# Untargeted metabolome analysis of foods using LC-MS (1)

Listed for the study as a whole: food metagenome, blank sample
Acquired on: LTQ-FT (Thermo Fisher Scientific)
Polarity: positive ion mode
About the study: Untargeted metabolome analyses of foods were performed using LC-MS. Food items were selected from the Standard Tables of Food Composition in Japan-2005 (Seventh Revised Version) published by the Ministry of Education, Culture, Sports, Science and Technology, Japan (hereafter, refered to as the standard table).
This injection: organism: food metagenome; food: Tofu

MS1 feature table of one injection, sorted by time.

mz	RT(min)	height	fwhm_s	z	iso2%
966.686	49.21	5.4e4	10	-	-
966.432	49.21	4.3e4	16	2	-
980.691	49.21	3.6e4	11	-	-
980.937	49.21	3.6e4	13	-	-
784.550	49.21	2.7e4	13	-	-
675.229	49.25	1.3e5	16	1	-
549.124	49.25	9.5e4	19	1	-
577.155	49.25	6.5e4	13	-	-
453.233	49.29	4.6e4	10	-	-
1064.522	49.29	3.5e4	14	2	-
544.239	49.29	2.9e4	10	-	-
1077.554	49.29	2.4e4	19	-	-
365.160	49.33	3.9e4	14	-	-
677.017	49.33	3.3e4	35	-	-
1055.242	49.33	3.2e4	21	-	-
1124.113	49.33	2.3e4	43	-	-
271.060	49.38	7.1e4	21	-	-
1054.253	49.38	6.6e4	21	-	-
1090.139	49.38	6.5e4	24	-	-
519.002	49.38	6.0e4	26	-	-
541.095	49.38	4.6e4	29	-	-
589.077	49.38	4.3e4	32	1	-
962.246	49.38	3.8e4	20	-	-
557.070	49.38	3.7e4	32	-	-
520.034	49.38	3.3e4	21	-	-
518.913	49.38	3.2e4	23	2	-
550.160	49.38	3.0e4	19	-	-
518.860	49.38	3.0e4	21	-	-
610.564	49.38	2.8e4	23	-	-
518.470	49.38	2.4e4	27	3	-
561.193	49.38	2.2e4	40	-	-
560.321	49.38	2.1e4	58	-	-
518.756	49.38	2.1e4	23	-	-
249.206	49.38	2.0e4	627	-	-
674.483	49.38	2.0e4	35	-	-
839.159	49.38	1.9e4	29	-	-
815.298	49.43	1.3e5	16	-	-
1061.181	49.43	9.3e4	21	1	-
1075.173	49.43	4.8e4	21	1	-
515.522	49.43	4.8e4	18	-	-
1059.192	49.43	4.5e4	23	-	-
613.865	49.43	4.2e4	34	-	-
562.071	49.43	4.0e4	29	-	-
750.204	49.43	3.8e4	29	-	-
967.412	49.43	3.7e4	16	-	-
517.718	49.43	3.5e4	19	-	-
103.825	49.43	3.4e4	23	-	-
518.886	49.43	3.3e4	21	2	-
518.834	49.43	3.2e4	26	2	-
512.026	49.43	3.1e4	26	-	-
519.316	49.43	3.1e4	26	-	-
516.970	49.43	2.9e4	26	-	-
519.368	49.43	2.8e4	21	-	-
748.638	49.43	2.7e4	32	-	-
675.750	49.43	2.7e4	23	-	-
563.828	49.43	2.4e4	29	-	-
1037.733	49.43	2.1e4	24	-	-
686.815	49.43	2.0e4	21	-	-
1090.130	49.50	9.2e4	24	-	-
613.053	49.50	6.1e4	26	-	-
598.088	49.50	4.4e4	34	-	-
616.064	49.50	3.0e4	34	-	-
563.080	49.50	2.4e4	26	-	-
1060.219	49.50	1.9e4	21	-	-
570.341	49.55	5.2e4	29	1	-
584.097	49.55	2.0e4	24	-	-
959.520	49.60	1.5e5	17	1	19
648.318	49.60	1.0e5	17	2	-
624.307	49.60	4.6e4	11	2	-
1326.635	49.60	2.8e4	13	-	-
415.087	49.64	1.4e5	18	1	-
591.135	49.64	1.0e5	22	1	8
943.529	49.64	6.8e4	17	1	-
1208.608	49.64	5.9e4	13	-	-
742.832	49.64	3.7e4	11	-	-
641.309	49.73	2.5e4	18	1	-
1267.635	49.78	5.1e4	16	1	-
381.133	49.78	2.8e4	13	-	-
417.154	49.78	2.2e4	13	-	-
399.143	49.78	2.2e4	13	-	-
997.688	49.78	1.9e4	18	-	-
1105.546	49.81	6.3e4	20	1	-
1237.627	49.81	4.8e4	22	1	23
597.166	49.81	4.7e4	45	1	-
635.273	49.81	2.7e4	16	-	-
434.181	49.81	2.7e4	16	-	-
677.320	49.85	1.6e5	26	2	-
375.165	49.85	3.7e4	20	-	-
392.192	49.85	2.8e4	20	-	-
929.516	49.85	2.0e4	10	-	-
522.132	49.91	1.2e5	20	1	-
975.517	49.91	1.1e5	33	1	17
1353.638	49.91	7.8e4	20	1	28
748.354	49.91	7.6e4	15	-	-
1258.618	49.91	5.6e4	15	-	-
749.023	49.91	4.0e4	15	-	-
1258.950	49.91	3.5e4	13	-	-
457.207	49.91	3.1e4	27	-	-
757.329	49.91	2.7e4	15	-	-
549.125	50.06	7.2e4	18	1	-
